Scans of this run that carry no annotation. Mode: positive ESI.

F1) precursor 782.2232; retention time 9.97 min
'782.2194' '999'; '215.1460' '458'; '737.5027' '391'; '779.5146' '389'; '438.2848' '362'; '157.1203' '329'; '554.3675' '320'; '679.4650' '312';
'467.3045' '308'; '583.3967' '293'; '496.3300' '286'; '525.3434' '270'; '409.2643' '265'; '117.0914' '262'; '505.3323' '258'; '563.3740' '236';
'286.8546' '207'; '233.1719' '198'; '87.0431' '193'; '621.4118' '184'; '554.8671' '181'; '719.4984' '181'; '778.5309' '176'; '780.5888' '176';
'776.2203' '174'; '255.2274' '167'

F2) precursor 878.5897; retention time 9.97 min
'878.5984' '999'; '876.1141' '223'; '855.5911' '164'; '876.6110' '162'; '856.5723' '80'; '157.1241' '77'; '87.0449' '74'; '856.0959' '74';
'876.5574' '67'; '875.6548' '66'; '641.4326' '60'; '699.4655' '60'; '874.1180' '59'; '874.5934' '59'; '101.0678' '58'; '853.5770' '58';
'389.2527' '57'; '876.7299' '57'; '496.8304' '52'; '568.3691' '51'; '667.3887' '50'; '117.0921' '48'; '99.0832' '47'; '875.1059' '46';
'670.9566' '45'; '874.6982' '45'; '363.9164' '44'; '834.5837' '44'; '425.3904' '40'; '583.3795' '40'; '604.3231' '40'; '815.5956' '40';
'876.3658' '40'; '78.9678' '39'; '515.3387' '39'; '677.4443' '38'

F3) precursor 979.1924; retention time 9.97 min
'975.1631' '999'; '975.6641' '793'; '974.6682' '659'; '117.0899' '363'; '976.1618' '242'; '87.0426' '186'; '233.1681' '174'; '302.2081' '170';
'737.4971' '150'; '795.5394' '149'; '360.2469' '141'; '389.2513' '140'; '175.1348' '127'; '621.4270' '121'; '244.1679' '114'; '796.5392' '110';
'235.1603' '108'; '911.6213' '108'; '679.4435' '102'; '977.0066' '102'; '273.1801' '101'; '976.6687' '101'; '157.1197' '100'; '99.0780' '97';
'337.0983' '92'; '215.1442' '90'; '313.1871' '87'; '854.5974' '87'; '115.0746' '79'; '563.3683' '78'; '951.6657' '78'; '302.7095' '75';
'331.2323' '75'; '561.3682' '75'; '175.1159' '74'; '186.1189' '73'

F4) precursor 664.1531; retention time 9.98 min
'447.2918' '999'; '117.0909' '839'; '247.8296' '743'; '467.3089' '653'; '186.1261' '601'; '505.3370' '592'; '81.0319' '559'; '267.1762' '551';
'215.1433' '546'; '99.0796' '522'; '621.4172' '520'; '563.3765' '503'; '438.2942' '495'; '389.2524' '488'; '313.2002' '432'; '286.8575' '428';
'305.8718' '415'; '409.2653' '406'; '438.7879' '390'; '380.2449' '349'; '87.0444' '344'; '661.4584' '338'; '175.1347' '322'; '115.0749' '317';
'525.3509' '317'; '554.3709' '317'; '331.2111' '310'; '371.2396' '299'

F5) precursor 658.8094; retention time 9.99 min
'447.2931' '999'; '117.0905' '993'; '186.1251' '683'; '505.3340' '614'; '621.4180' '589'; '409.2662' '546'; '438.2852' '524'; '467.3061' '490';
'267.1835' '484'; '389.2517' '481'; '247.8300' '456'; '496.3331' '419'; '380.2426' '375'; '563.3725' '369'; '99.0770' '360'; '248.1622' '354';
'445.2755' '341'; '101.0945' '335'; '619.3956' '335'; '525.3390' '307'; '87.0459' '304'; '115.0768' '298'; '525.8523' '298'; '273.1832' '295';
'175.1330' '292'; '371.2457' '276'; '215.1484' '270'; '81.0309' '261'; '306.2060' '258'; '255.1602' '254'; '313.1971' '251'; '305.8730' '248';
'157.1237' '236'; '108.0846' '230'; '438.7884' '226'; '468.3147' '217'

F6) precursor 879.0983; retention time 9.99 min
'879.0972' '999'; '876.1204' '209'; '877.1282' '198'; '876.6296' '175'; '855.5897' '149'; '856.0818' '130'; '554.3709' '74'; '157.1207' '68';
'875.1235' '61'; '859.0630' '53'; '337.0663' '47'; '875.2178' '46'; '175.1310' '45'; '364.9172' '39'; '641.4656' '39'; '846.3911' '38';
'876.6945' '38'; '765.2058' '37'; '827.0490' '37'; '217.1039' '36'; '875.6294' '36'; '351.7245' '35'; '525.3549' '35'; '826.5739' '35';
'784.5272' '34'; '876.9153' '33'; '337.1077' '32'; '363.9163' '32'; '589.5854' '32'; '583.8881' '31'; '856.6093' '31'; '573.3818' '30';
'657.4224' '30'; '763.4313' '30'

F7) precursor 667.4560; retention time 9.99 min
'667.4570' '999'; '665.8049' '43'; '117.0900' '40'; '186.1227' '38'; '447.2941' '34'; '247.8317' '33'; '267.1763' '29'; '505.3336' '26';
'175.1311' '23'; '81.0320' '23'; '305.8741' '23'; '325.2168' '21'; '99.0798' '21'; '233.1740' '21'; '273.1847' '20'; '438.2890' '20';
'563.3798' '19'; '215.1435' '18'; '244.1658' '18'; '621.4178' '18'; '660.4636' '18'; '389.2514' '17'; '467.3094' '17'; '496.3289' '16';
'380.2462' '16'; '409.2668' '16'; '101.0967' '16'; '286.8561' '15'; '331.2229' '14'; '665.4658' '14'; '87.0436' '14'; '306.2056' '14'

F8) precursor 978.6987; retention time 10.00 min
'974.6637' '999'; '975.1689' '758'; '117.0908' '474'; '975.6671' '436'; '175.1325' '296'; '99.0802' '291'; '302.2096' '263'; '853.5852' '249';
'795.5518' '225'; '976.1644' '212'; '447.3018' '207'; '679.4503' '184'; '737.4940' '184'; '911.6458' '183'; '273.1842' '174'; '505.3409' '156';
'563.3864' '151'; '233.1738' '147'; '87.0420' '146'; '418.2893' '146'; '206.1449' '140'; '215.1443' '140'; '115.0749' '132'; '680.4636' '130';
'854.5955' '127'; '331.2270' '122'; '244.1665' '121'; '621.4164' '119'; '796.5609' '116'; '389.2556' '113'; '337.1080' '100'; '976.6519' '97';
'302.7079' '88'; '186.1233' '86'; '969.6846' '85'; '301.6938' '83'

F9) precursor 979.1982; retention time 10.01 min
'975.1695' '999'; '975.6631' '582'; '621.4214' '465'; '974.6690' '439'; '233.1772' '422'; '157.1244' '412'; '175.1302' '385'; '87.0429' '378';
'563.3790' '329'; '737.4971' '329'; '117.0894' '318'; '505.3374' '303'; '853.5966' '282'; '101.0956' '272'; '679.4732' '270'; '389.2527' '264';
'795.5363' '264'; '677.4447' '255'; '969.6697' '255'; '244.1670' '249'; '302.2088' '249'; '331.2309' '247'; '738.5009' '235'; '331.7310' '226';
'976.1579' '196'; '115.0736' '182'; '99.0794' '180'; '476.3328' '180'; '360.2519' '177'; '911.6302' '177'; '977.3455' '174'; '447.2859' '172';
'340.2318' '160'; '912.6227' '155'; '680.4714' '153'; '854.5906' '150'

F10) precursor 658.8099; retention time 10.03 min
'389.2498' '999'; '409.2642' '902'; '117.0891' '833'; '447.2938' '828'; '438.2863' '825'; '247.8295' '810'; '175.1314' '807'; '496.3322' '807';
'380.2469' '736'; '273.1880' '725'; '525.3508' '626'; '563.3759' '618'; '505.3342' '579'; '306.2021' '552'; '467.3019' '531'; '267.1769' '500';
'244.1684' '497'; '81.0314' '486'; '331.2185' '468'; '554.3745' '468'; '157.1233' '460'; '115.0766' '455'; '438.7939' '455'; '233.1729' '450';
'313.2005' '431'; '351.2267' '431'; '215.1421' '429'; '621.4183' '421'; '157.1041' '400'; '186.1221' '387'; '467.8136' '387'; '305.8743' '376';
'87.0421' '363'; '612.4100' '344'; '448.2952' '331'; '583.3898' '323'

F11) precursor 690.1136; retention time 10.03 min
'667.4579' '999'; '667.7899' '741'; '668.1266' '401'; '686.7994' '308'; '686.4443' '236'; '668.4496' '205'; '687.1333' '164'; '687.4895' '122';
'687.4351' '104'; '668.7938' '102'; '687.5334' '90'; '87.0448' '85'; '688.4559' '65'; '667.1196' '63'; '298.1618' '58'; '474.7927' '53';
'676.9460' '50'; '389.2496' '47'; '244.1703' '46'; '679.3215' '46'; '176.0994' '44'; '375.8913' '42'; '669.2863' '42'; '666.8931' '41';
'190.9254' '40'; '397.3882' '40'; '445.2765' '40'; '467.3012' '40'; '687.5797' '40'; '157.0928' '39'; '284.1811' '39'; '416.2606' '39';
'279.2447' '38'; '294.6770' '38'; '346.2470' '38'; '629.1035' '38'

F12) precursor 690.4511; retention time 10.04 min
'667.7933' '999'; '667.4597' '683'; '668.1235' '473'; '668.4579' '267'; '687.1296' '262'; '686.7963' '134'; '687.4742' '97'; '686.4612' '94';
'667.5588' '74'; '189.1619' '70'; '445.7960' '66'; '666.7690' '65'; '337.1008' '57'; '687.7955' '56'; '687.5797' '54'; '561.3543' '52';
'643.4336' '52'; '150.0305' '51'; '669.7100' '46'; '139.0707' '45'; '149.1391' '45'; '386.7277' '45'; '665.9743' '45'; '686.0592' '45';
'688.5026' '42'; '85.0325' '41'; '117.0928' '41'; '313.1957' '41'; '673.0690' '41'; '685.2372' '41'; '211.0942' '40'; '611.9082' '39';
'101.0710' '37'; '547.0466' '37'

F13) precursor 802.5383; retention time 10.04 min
'802.5376' '999'; '800.8899' '485'; '337.1008' '189'; '800.5372' '171'; '87.0436' '144'; '783.8727' '133'; '117.0897' '103'; '799.6219' '98';
'783.5629' '93'; '799.5240' '86'; '99.0773' '85'; '667.4580' '80'; '481.3192' '78'; '313.1872' '76'; '667.7947' '73'; '717.5115' '73';
'800.2743' '71'; '81.0316' '70'; '195.0983' '68'; '735.4698' '68'; '488.2695' '65'; '799.2473' '60'; '206.1412' '58'; '586.4218' '58';
'800.0156' '58'; '200.1224' '56'; '311.1921' '56'; '115.0934' '55'; '441.8076' '55'; '771.9933' '55'; '668.1276' '53'

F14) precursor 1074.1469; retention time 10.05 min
'989.6872' '999'; '990.1890' '863'; '990.6923' '627'; '991.1965' '381'; '989.1629' '196'; '988.6678' '136'; '990.0732' '65'; '991.7051' '54';
'337.1077' '38'; '878.5795' '36'; '667.4592' '35'; '1034.9386' '35'; '1071.1508' '34'; '1050.6202' '33'; '663.3456' '30'; '985.1760' '30';
'101.0930' '29'; '989.4226' '29'; '268.8622' '28'; '975.1646' '27'; '200.1206' '26'; '992.1562' '26'; '1070.7020' '26'; '233.9107' '25';
'909.4841' '25'; '991.6249' '25'; '991.8509' '25'; '644.5099' '23'; '1070.2584' '23'; '718.4568' '22'; '725.3649' '22'; '1071.7416' '22';
'989.0597' '21'; '990.5110' '21'; '616.5240' '21'; '854.4149' '21'

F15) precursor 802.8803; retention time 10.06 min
'802.8752' '999'; '800.8761' '398'; '801.2180' '301'; '800.5656' '268'; '800.2214' '236'; '799.5215' '229'; '87.0439' '222'; '200.1185' '183';
'783.8961' '183'; '799.6177' '135'; '799.5728' '133'; '800.0364' '133'; '81.0294' '130'; '781.9268' '125'; '795.5859' '125'; '337.1055' '118';
'667.4434' '116'; '783.8481' '116'; '175.1257' '113'; '784.5496' '113'; '784.1991' '111'; '791.5496' '104'; '203.1306' '101'; '800.6199' '99';
'226.9516' '96'; '785.0317' '92'; '351.7357' '87'; '638.9556' '84'; '305.0969' '82'; '365.1456' '82'; '409.2704' '82'; '590.3625' '82';
'735.5037' '82'

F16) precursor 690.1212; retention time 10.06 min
'667.7921' '999'; '667.4506' '759'; '687.1357' '612'; '668.1263' '593'; '686.4541' '575'; '687.4760' '331'; '668.4681' '244'; '686.7879' '206';
'668.8209' '174'; '687.7924' '138'; '101.0699' '129'; '687.5258' '124'; '325.2171' '98'; '337.1079' '98'; '241.8218' '97'; '686.1253' '95';
'688.0005' '95'; '255.1587' '93'; '445.2824' '91'; '117.0906' '90'; '190.9062' '88'; '688.5103' '88'; '643.4371' '84'; '330.1933' '81';
'447.2968' '81'; '669.1234' '81'; '365.1361' '70'; '203.1046' '68'; '663.2991' '66'; '318.9680' '63'; '605.4489' '63'; '620.4092' '63';
'666.9250' '63'; '688.4363' '59'; '513.3194' '57'; '202.0419' '55'

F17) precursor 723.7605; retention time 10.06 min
'667.7941' '999'; '667.4612' '694'; '668.1227' '654'; '685.4380' '516'; '668.4611' '371'; '686.4445' '280'; '721.5025' '145'; '669.1269' '118';
'668.7848' '117'; '668.3612' '102'; '190.9046' '98'; '87.0423' '97'; '525.8660' '88'; '720.4778' '87'; '721.6190' '85'; '115.0737' '83';
'720.1442' '78'; '721.3831' '78'; '331.1806' '75'; '337.0990' '73'; '721.0025' '72'; '397.2610' '68'; '99.0803' '67'; '439.2043' '67';
'621.4359' '65'; '721.1385' '65'; '216.9211' '63'; '685.3746' '63'; '437.7753' '60'

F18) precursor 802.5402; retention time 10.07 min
'802.5474' '999'; '800.8903' '731'; '800.5630' '543'; '87.0438' '331'; '258.1626' '203'; '200.1198' '199'; '800.5210' '183'; '783.5338' '129';
'798.4932' '126'; '667.7925' '124'; '800.0508' '116'; '798.5436' '113'; '337.1112' '100'; '461.3156' '100'; '784.2225' '100'; '229.1393' '96';
'81.0305' '94'; '550.9915' '94'; '288.1828' '92'; '261.1693' '89'; '186.1266' '87'; '203.1306' '87'; '785.2782' '85'; '667.7373' '83';
'314.1697' '81'; '751.9818' '81'; '798.6361' '81'; '800.7951' '79'; '351.1243' '76'; '365.1539' '76'; '648.1206' '76'; '800.2537' '76';
'509.3338' '74'

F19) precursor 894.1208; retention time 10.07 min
'894.1211' '999'; '891.6519' '176'; '233.1503' '130'; '293.7141' '124'; '87.0456' '97'; '175.1274' '93'; '511.3379' '91'; '784.2215' '87';
'891.1388' '87'; '822.6874' '83'; '872.6054' '83'; '891.0993' '81'; '337.1031' '77'; '469.3451' '74'; '841.5913' '74'; '842.5784' '74';
'853.7014' '74'; '371.2479' '72'; '503.3385' '72'; '639.4702' '72'; '815.5679' '72'; '892.2986' '70'; '331.7299' '68'; '809.0292' '68';
'891.9964' '68'; '90.9765' '66'; '244.1675' '66'; '567.0402' '66'; '842.4771' '66'; '410.8725' '64'; '854.1913' '64'; '401.3021' '62';
'641.9353' '62'; '686.8012' '62'; '719.4841' '62'; '784.5307' '62'

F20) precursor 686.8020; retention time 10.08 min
'667.4587' '999'; '667.7912' '905'; '686.7967' '653'; '668.1235' '572'; '683.4285' '164'; '87.0447' '153'; '684.4531' '127'; '684.2386' '125';
'684.4840' '120'; '685.1486' '118'; '184.8908' '109'; '666.7708' '109'; '684.1281' '107'; '683.5078' '105'; '506.3463' '103'; '175.1388' '101';
'403.2490' '96'; '545.3688' '96'; '206.1412' '92'; '359.1967' '90'; '677.4186' '90'; '244.1766' '87'; '667.3493' '87'; '631.2429' '85';
'373.1955' '83'; '656.1577' '83'; '684.1677' '83'; '339.6839' '79'; '684.9451' '79'; '669.9368' '76'; '261.1371' '74'; '637.6619' '74'

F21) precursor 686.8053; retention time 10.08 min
'686.8024' '999'; '667.7922' '867'; '667.4600' '466'; '668.1346' '231'; '668.4639' '176'; '337.1022' '154'; '685.1627' '153'; '186.1260' '126';
'684.4809' '119'; '683.4495' '111'; '99.0799' '106'; '81.0311' '103'; '157.1206' '94'; '363.9106' '75'; '679.4643' '74'; '523.3383' '63';
'424.7896' '61'; '668.0699' '61'; '206.1402' '56'; '271.1620' '55'; '562.3674' '55'; '684.5336' '55'; '101.0683' '54'; '640.4417' '54';
'215.1451' '53'; '621.4142' '53'

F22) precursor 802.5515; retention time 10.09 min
'802.5447' '999'; '800.5669' '324'; '800.8866' '297'; '87.0423' '192'; '783.8804' '173'; '229.1409' '161'; '783.5353' '160'; '287.1821' '152';
'337.1033' '102'; '668.1161' '102'; '701.4831' '97'; '273.1923' '87'; '784.2122' '86'; '795.5533' '81'; '799.2409' '79'; '799.6509' '79';
'662.4799' '77'; '748.4963' '74'; '316.1964' '73'; '457.2924' '73'; '101.0694' '71'; '132.9695' '69'; '251.0130' '68'; '175.1335' '65';
'186.0904' '65'; '367.7324' '65'; '792.0571' '65'; '797.4480' '63'; '787.8632' '61'; '656.4197' '60'; '771.5076' '60'

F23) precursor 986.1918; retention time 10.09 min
'986.1889' '999'; '87.0442' '989'; '679.4620' '900'; '621.4193' '830'; '795.5511' '826'; '737.5029' '714'; '563.3831' '605'; '853.5820' '599';
'966.1574' '583'; '117.0892' '561'; '447.2925' '506'; '389.2562' '489'; '505.3334' '478'; '854.5938' '456'; '175.1336' '450'; '911.6233' '370';
'738.5095' '368'; '965.6741' '332'; '680.4618' '326'; '796.5460' '290'; '99.0791' '281'; '622.4237' '269'; '969.6704' '261'; '177.1188' '251';
'913.6429' '249'; '978.7079' '249'; '157.1187' '239'; '331.2083' '235'; '445.2771' '235'; '984.2266' '225'; '371.2403' '213'; '313.1967' '205';
'983.7205' '205'; '855.5901' '199'; '302.2098' '183'; '503.3160' '183'

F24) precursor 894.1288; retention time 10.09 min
'894.1223' '999'; '892.1556' '211'; '891.1479' '182'; '891.6482' '138'; '841.5755' '111'; '892.5707' '93'; '841.9159' '87'; '667.7715' '84';
'784.1873' '68'; '337.1036' '58'; '783.5172' '57'; '891.3088' '56'; '889.4050' '54'; '366.1437' '53'; '764.4572' '51'; '809.0588' '51';
'815.0314' '50'; '884.5829' '50'; '452.7792' '47'; '873.5998' '47'; '891.7974' '47'; '118.0964' '46'; '334.2834' '46'; '816.0721' '46';
'534.3705' '44'; '589.3140' '44'; '610.4175' '44'; '885.6266' '44'; '580.4482' '43'; '771.9573' '43'; '849.5472' '43'; '889.9045' '43';
'878.6283' '41'

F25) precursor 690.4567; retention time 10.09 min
'687.1353' '999'; '667.7909' '840'; '667.4549' '832'; '668.1276' '629'; '686.8025' '514'; '687.4694' '407'; '668.4548' '205'; '687.8084' '195';
'690.4620' '177'; '666.7842' '125'; '688.4709' '80'; '688.4995' '70'; '668.7256' '67'; '668.7882' '66'; '686.4543' '62'; '620.3718' '59';
'667.3927' '56'; '145.1234' '52'; '89.0594' '51'; '177.1237' '51'; '669.1473' '51'; '687.4053' '48'; '324.2400' '46'; '668.8400' '46';
'681.8370' '46'; '105.0004' '45'; '314.8289' '45'; '389.2611' '44'; '175.1485' '42'; '380.2405' '42'; '249.1540' '41'; '337.1035' '41';
'593.6061' '41'

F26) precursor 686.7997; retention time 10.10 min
'686.8009' '999'; '667.4501' '431'; '667.7939' '396'; '668.1161' '222'; '685.1461' '180'; '117.0893' '126'; '495.3199' '122'; '668.4635' '117';
'684.4774' '105'; '273.1913' '103'; '683.4285' '101'; '684.8244' '91'; '267.1769' '82'; '87.0423' '78'; '338.1053' '74'; '679.4657' '74';
'305.8739' '68'; '621.4043' '68'; '643.4412' '67'; '438.2780' '62'; '115.0749' '59'; '233.1747' '59'; '683.9382' '58'

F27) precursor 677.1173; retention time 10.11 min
'365.1357' '999'; '337.1031' '439'; '366.1393' '152'; '338.1070' '85'; '675.4460' '59'; '677.1122' '27'; '81.0687' '26'; '631.3983' '24';
'503.3264' '22'

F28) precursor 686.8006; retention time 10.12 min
'686.8034' '999'; '667.7943' '197'; '667.4514' '157'; '685.1487' '136'; '668.4523' '98'; '99.0802' '94'; '117.0928' '87'; '668.1249' '87';
'684.4614' '64'; '684.8099' '62'; '273.1923' '56'; '447.3019' '56'; '247.1558' '55'; '115.0742' '51'; '244.1646' '51'; '186.1248' '47';
'668.8152' '46'; '466.8037' '44'; '496.3298' '44'; '185.1063' '42'; '683.4337' '42'; '684.5882' '40'; '621.4218' '40'; '337.1097' '39';
'524.8508' '36'; '233.1767' '35'; '612.4038' '35'

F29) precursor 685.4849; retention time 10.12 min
'667.4550' '999'; '667.7983' '473'; '680.4487' '392'; '247.8320' '377'; '267.1818' '377'; '445.2721' '354'; '115.0751' '319'; '273.1771' '296';
'99.0793' '292'; '683.4543' '277'; '387.2350' '265'; '677.4435' '261'; '81.0309' '254'; '524.8518' '234'; '682.7999' '234'; '437.2917' '223';
'447.3140' '215'; '647.3860' '208'; '681.7894' '208'; '337.1065' '204'; '562.3749' '200'; '117.0883' '192'; '683.5014' '192'

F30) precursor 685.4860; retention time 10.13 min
'667.4531' '999'; '667.7987' '804'; '87.0440' '680'; '447.2906' '668'; '679.4625' '644'; '117.0904' '562'; '668.1286' '538'; '371.2389' '526';
'215.1473' '437'; '467.8046' '425'; '561.3556' '414'; '273.2057' '402'; '175.1315' '390'; '389.2502' '367'; '525.3488' '367'; '563.3833' '361';
'311.2003' '337'; '351.2179' '325'; '677.4476' '313'; '186.1307' '307'; '429.2932' '307'; '643.4636' '307'; '273.1663' '301'; '365.1480' '290'

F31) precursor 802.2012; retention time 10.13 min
'802.2051' '999'; '87.0434' '315'; '800.5553' '302'; '799.2446' '170'; '799.8908' '147'; '117.0905' '120'; '101.0737' '109'; '229.1346' '105';
'800.0591' '105'; '800.1546' '102'; '668.8037' '91'; '799.5600' '91'; '261.1735' '87'; '338.1124' '87'; '798.9156' '82'; '366.2335' '79';
'676.1119' '79'; '759.5194' '77'; '173.1503' '74'; '799.6995' '74'; '166.1296' '66'; '399.2309' '66'; '533.3252' '64'; '141.0531' '63';
'200.1256' '63'; '603.4210' '63'

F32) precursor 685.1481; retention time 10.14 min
'117.0900' '999'; '244.1659' '729'; '99.0804' '593'; '87.0446' '572'; '682.8156' '567'; '365.1376' '532'; '337.1047' '471'; '447.2974' '449';
'667.4660' '432'; '503.3173' '427'; '81.0322' '419'; '157.1030' '414'; '682.7677' '402'; '233.1778' '388'; '466.2995' '388'; '305.8769' '384';
'367.1382' '380'; '438.2883' '380'; '159.1408' '371'; '215.1467' '358'; '313.2021' '358'; '175.1354' '349'; '363.9146' '345'; '409.2615' '345';
'679.4619' '332'; '680.4633' '319'; '186.1258' '297'; '667.7889' '288'; '338.1058' '271'; '437.2798' '271'; '621.4157' '271'

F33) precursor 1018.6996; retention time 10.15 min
'1018.7065' '999'; '990.1945' '217'; '1016.2127' '201'; '1016.7185' '196'; '989.6896' '125'; '1015.2222' '98'; '1015.6882' '82'; '1015.1847' '73';
'117.0920' '66'; '505.3366' '60'; '795.5513' '55'; '87.0434' '50'; '793.5245' '48'; '1015.8483' '47'; '445.2714' '45'; '677.4433' '45';
'911.6224' '45'; '1014.7329' '39'; '1014.7673' '39'; '303.9392' '36'; '990.6959' '36'; '1011.9238' '36'; '1015.7474' '35'; '1009.3549' '34';
'621.4279' '33'; '563.3701' '32'; '853.5868' '32'; '990.0704' '32'; '679.4514' '31'; '969.7002' '30'; '216.9194' '29'; '268.8210' '29';
'369.0078' '29'; '675.4450' '29'; '1013.6333' '29'; '1016.3721' '29'

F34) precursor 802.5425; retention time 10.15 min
'802.5351' '999'; '800.5529' '601'; '800.8987' '496'; '87.0436' '444'; '799.5561' '215'; '117.0902' '196'; '233.1760' '142'; '799.2286' '139';
'203.1249' '137'; '115.0749' '117'; '317.2207' '117'; '337.0940' '115'; '257.1389' '105'; '800.0396' '104'; '81.0295' '102'; '798.8801' '100';
'777.5272' '98'; '197.1163' '96'; '777.0422' '96'; '783.5519' '96'; '215.1477' '94'; '399.2502' '92'; '799.6050' '91'; '730.0853' '78';
'799.8998' '76'

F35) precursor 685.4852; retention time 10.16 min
'117.0904' '999'; '81.0307' '692'; '87.0446' '594'; '215.1433' '594'; '679.4662' '580'; '563.3712' '552'; '667.4520' '535'; '447.2980' '527';
'99.0821' '517'; '244.1646' '489'; '175.1303' '482'; '186.1212' '479'; '200.1212' '472'; '389.2533' '416'; '247.8330' '398'; '438.2887' '384';
'305.8727' '377'; '505.3313' '353'; '233.1714' '301'; '363.9108' '301'; '621.4396' '297'; '349.9034' '290'; '667.7898' '287'; '681.7755' '276'

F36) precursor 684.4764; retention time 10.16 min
'81.0308' '999'; '366.1358' '977'; '117.0896' '939'; '87.0461' '929'; '679.4568' '890'; '305.8699' '874'; '267.1790' '820'; '684.4802' '820';
'186.1206' '771'; '447.2909' '760'; '367.1428' '733'; '244.1669' '706'; '467.3162' '679'; '622.4176' '679'; '325.2228' '592'; '313.1996' '586';
'175.1339' '549'; '389.2545' '538'; '621.4131' '532'; '331.2253' '521'; '387.2274' '516'; '273.1812' '478'; '337.0999' '440'; '680.9658' '413';
'233.1778' '375'; '285.8494' '375'; '339.1068' '369'; '503.3178' '369'; '157.1196' '364'

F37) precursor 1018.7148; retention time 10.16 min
'1018.7081' '999'; '1016.2462' '145'; '1015.7186' '127'; '1015.2040' '69'; '1016.7357' '66'; '990.1934' '52'; '795.5372' '35'; '989.6959' '33';
'679.4622' '29'; '365.1270' '24'; '931.1245' '24'; '390.2544' '23'; '853.5815' '23'; '447.2865' '22'; '1014.8036' '22'; '1016.0180' '22';
'796.5436' '21'; '436.3286' '20'; '287.1930' '19'; '517.0783' '19'; '995.6768' '19'; '87.0444' '18'; '311.1291' '18'; '1008.2202' '18';
'366.1314' '17'; '996.6376' '17'; '738.4999' '17'; '852.5734' '17'; '912.6238' '17'; '994.6467' '17'; '505.3260' '16'; '1015.6379' '16';
'331.2203' '16'; '853.6436' '16'

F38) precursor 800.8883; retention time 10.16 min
'800.8770' '999'; '87.0439' '677'; '117.0882' '612'; '799.2372' '509'; '783.8715' '419'; '175.1382' '406'; '331.2491' '400'; '765.4887' '380';
'319.2115' '354'; '798.9191' '348'; '124.0897' '335'; '344.2440' '335'; '447.2153' '335'; '798.5296' '335'; '304.2322' '310'; '797.5266' '303';
'273.1851' '290'; '775.8403' '284'; '380.2577' '277'; '680.4737' '277'; '797.5709' '277'; '515.3107' '264'; '759.5461' '264'; '365.2282' '251';
'705.1415' '251'; '345.1772' '245'; '697.5089' '245'; '337.0993' '238'

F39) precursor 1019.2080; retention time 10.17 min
'1019.2097' '999'; '1017.6991' '455'; '1016.7378' '166'; '1016.2261' '138'; '1015.2074' '83'; '1015.7070' '73'; '1017.2401' '69'; '989.6837' '42';
'679.4540' '40'; '990.7014' '27'; '87.0418' '27'; '1017.5128' '26'; '447.2931' '25'; '994.6770' '22'; '81.0292' '21'; '505.3386' '21';
'795.5463' '20'; '783.8674' '19'; '990.1727' '19'; '677.4437' '18'; '1015.0381' '18'; '931.1340' '17'; '1007.7812' '17'; '911.6315' '17';
'1016.9030' '16'; '1017.5662' '16'; '117.0923' '15'; '893.6690' '14'; '233.1811' '14'; '1017.0485' '14'; '313.2018' '13'; '429.2824' '13';
'737.5015' '13'; '912.5558' '13'; '1000.9625' '13'; '990.1389' '13'

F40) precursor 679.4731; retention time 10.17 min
'365.1364' '999'; '337.1038' '433'; '677.1225' '207'; '366.1376' '196'; '677.4562' '172'; '677.4087' '157'; '676.7916' '113'; '338.1030' '58';
'677.7935' '47'; '117.0898' '46'; '365.0830' '44'; '87.0437' '30'; '186.1196' '29'; '503.3196' '28'; '389.2495' '27'; '676.1165' '27';
'677.3557' '27'; '244.1645' '27'; '99.0799' '26'; '437.2842' '25'; '367.1507' '25'; '339.1017' '23'; '409.2645' '23'; '563.3708' '22';
'233.1794' '21'; '438.2810' '21'; '676.4407' '21'; '467.3198' '21'; '267.1744' '21'; '631.3995' '21'

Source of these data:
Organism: Homo sapiens
MS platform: maXis
Sample: material: feces
Project: Danone fermentation study
